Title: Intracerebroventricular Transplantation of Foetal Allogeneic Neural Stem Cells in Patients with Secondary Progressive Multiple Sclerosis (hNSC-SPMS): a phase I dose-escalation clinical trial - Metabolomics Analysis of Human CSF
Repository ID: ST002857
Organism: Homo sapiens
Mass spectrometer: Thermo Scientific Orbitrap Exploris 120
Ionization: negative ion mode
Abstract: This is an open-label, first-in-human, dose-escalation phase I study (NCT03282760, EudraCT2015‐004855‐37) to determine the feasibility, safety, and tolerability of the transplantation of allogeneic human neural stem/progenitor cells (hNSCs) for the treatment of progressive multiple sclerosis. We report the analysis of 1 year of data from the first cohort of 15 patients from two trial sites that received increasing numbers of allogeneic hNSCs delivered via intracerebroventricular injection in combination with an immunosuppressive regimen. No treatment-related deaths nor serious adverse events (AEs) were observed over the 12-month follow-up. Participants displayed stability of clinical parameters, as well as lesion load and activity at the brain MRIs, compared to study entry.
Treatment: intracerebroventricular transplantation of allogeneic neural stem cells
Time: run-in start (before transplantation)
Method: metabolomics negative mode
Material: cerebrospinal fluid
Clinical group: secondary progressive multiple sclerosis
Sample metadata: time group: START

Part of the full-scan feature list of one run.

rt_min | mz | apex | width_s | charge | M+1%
3.10 | 940.053 | 1.4e5 | 1 | - | -
3.10 | 793.579 | 9.4e4 | 3 | - | -
3.10 | 227.202 | 8.0e4 | 6 | - | -
3.10 | 298.047 | 7.8e4 | 2 | - | -
3.10 | 580.363 | 7.6e4 | 6 | - | -
3.10 | 126.905 | 7.1e5 | 22 | - | -
3.10 | 385.118 | 3.8e5 | 2 | 1 | 27
3.10 | 445.139 | 3.7e5 | 2 | 1 | 26
3.10 | 203.082 | 3.5e5 | 4 | - | -
3.10 | 241.039 | 1.9e5 | 2 | - | -
3.10 | 242.176 | 1.1e5 | 1 | - | -
3.10 | 747.116 | 1.0e5 | 2 | - | -
3.10 | 415.307 | 1.0e5 | 3 | - | -
3.10 | 128.035 | 9.5e4 | 3 | - | -
3.10 | 168.989 | 9.1e4 | 10 | - | -
3.10 | 467.287 | 7.6e4 | 5 | - | -
3.10 | 225.008 | 6.4e4 | 2 | - | -
3.11 | 519.391 | 7.5e5 | 9 | - | -
3.11 | 391.306 | 6.2e5 | 10 | 1 | 32
3.11 | 224.028 | 5.5e5 | 4 | - | -
3.11 | 297.153 | 4.9e5 | 12 | - | -
3.11 | 371.066 | 3.6e5 | 2 | 1 | 29
3.11 | 575.105 | 3.0e5 | 6 | - | -
3.11 | 598.131 | 2.6e5 | 2 | 1 | 50
3.11 | 491.090 | 1.8e5 | 1 | - | -
3.11 | 463.096 | 1.3e5 | 1 | - | -
3.11 | 723.126 | 1.1e5 | 3 | - | -
3.11 | 352.206 | 1.0e5 | 6 | - | -
3.11 | 389.077 | 9.6e4 | 2 | - | -
3.11 | 421.095 | 9.1e4 | 2 | - | -
3.11 | 353.200 | 8.9e4 | 9 | - | -
3.11 | 284.268 | 8.3e4 | 6 | - | -
3.11 | 307.195 | 7.8e4 | 4 | - | -
3.11 | 173.046 | 7.6e4 | 3 | - | -
3.11 | 171.139 | 7.5e4 | 6 | - | -
3.11 | 179.035 | 7.4e4 | 8 | - | -
3.11 | 474.388 | 7.3e4 | 3 | - | -
3.11 | 75.009 | 6.8e4 | 7 | - | -
3.11 | 821.566 | 6.6e4 | 3 | - | -
3.11 | 573.108 | 1.3e6 | 7 | - | -
3.11 | 445.085 | 1.2e6 | 2 | 1 | 34
3.11 | 299.026 | 9.2e5 | 2 | - | -
3.11 | 99.926 | 6.8e5 | 5 | - | -
3.11 | 374.044 | 5.3e5 | 2 | - | -
3.11 | 221.121 | 5.3e5 | 11 | 1 | 17
3.11 | 534.409 | 4.1e5 | 6 | - | -
3.11 | 68.996 | 3.6e5 | 22 | - | -
3.11 | 375.042 | 3.5e5 | 2 | - | -
3.11 | 300.026 | 2.1e5 | 2 | - | -
3.11 | 505.106 | 1.5e5 | 2 | - | -
3.11 | 301.023 | 1.4e5 | 2 | - | -
3.11 | 491.359 | 1.4e5 | 1 | - | -
3.11 | 129.056 | 1.3e5 | 6 | - | -
3.11 | 902.521 | 1.2e5 | 6 | - | -
3.11 | 425.185 | 1.1e5 | 7 | - | -
3.11 | 327.180 | 1.1e5 | 5 | - | -
3.11 | 126.936 | 1.1e5 | 10 | - | -
3.11 | 481.062 | 8.7e4 | 2 | - | -
3.11 | 761.581 | 8.3e4 | 10 | - | -
3.11 | 537.383 | 7.8e4 | 5 | - | -
3.11 | 367.269 | 7.4e4 | 4 | - | -
3.11 | 927.524 | 6.8e4 | 3 | - | -
3.11 | 392.317 | 6.7e4 | 8 | - | -
3.11 | 357.014 | 6.6e4 | 4 | - | -
3.12 | 551.130 | 8.2e5 | 2 | 1 | 43
3.12 | 521.101 | 3.6e5 | 2 | 1 | 33
3.12 | 389.040 | 3.4e5 | 2 | - | -
3.12 | 136.863 | 2.6e5 | 6 | - | -
3.12 | 467.315 | 1.7e5 | 2 | - | -
3.12 | 477.343 | 1.2e5 | 1 | - | -
3.12 | 579.357 | 1.1e5 | 9 | - | -
3.12 | 329.288 | 9.4e4 | 3 | - | -
3.12 | 116.905 | 7.3e4 | 4 | - | -
3.12 | 197.022 | 7.2e4 | 7 | - | -
3.12 | 855.594 | 6.3e4 | 5 | - | -
3.12 | 614.125 | 6.4e5 | 2 | 1 | 49
3.12 | 519.104 | 2.1e5 | 2 | - | -
3.12 | 507.085 | 1.3e5 | 1 | - | -
3.12 | 171.103 | 1.1e5 | 8 | - | -
3.12 | 115.921 | 9.0e4 | 10 | - | -
3.12 | 378.294 | 7.4e4 | 9 | - | -
3.13 | 132.868 | 8.9e5 | 7 | - | -
3.13 | 89.024 | 6.5e5 | 5 | - | -
3.13 | 473.385 | 2.0e5 | 6 | - | -
3.13 | 447.064 | 1.5e5 | 5 | - | -
3.13 | 103.004 | 1.3e5 | 8 | - | -
3.13 | 871.144 | 1.2e5 | 4 | - | -
3.13 | 112.988 | 1.0e5 | 12 | - | -
3.13 | 819.496 | 8.3e4 | 1 | - | -
3.13 | 369.258 | 6.8e4 | 5 | - | -
3.13 | 368.247 | 6.7e4 | 6 | - | -
3.13 | 160.937 | 3.2e5 | 1 | - | -
3.13 | 536.381 | 2.6e5 | 4 | - | -
3.13 | 533.352 | 1.4e5 | 6 | - | -
3.13 | 393.296 | 1.1e5 | 9 | - | -
3.13 | 788.544 | 1.0e5 | 11 | - | -
3.13 | 903.524 | 1.0e5 | 8 | - | -
3.13 | 613.560 | 8.3e4 | 1 | - | -
3.13 | 313.165 | 7.3e4 | 4 | - | -
3.13 | 506.052 | 7.3e4 | 4 | - | -
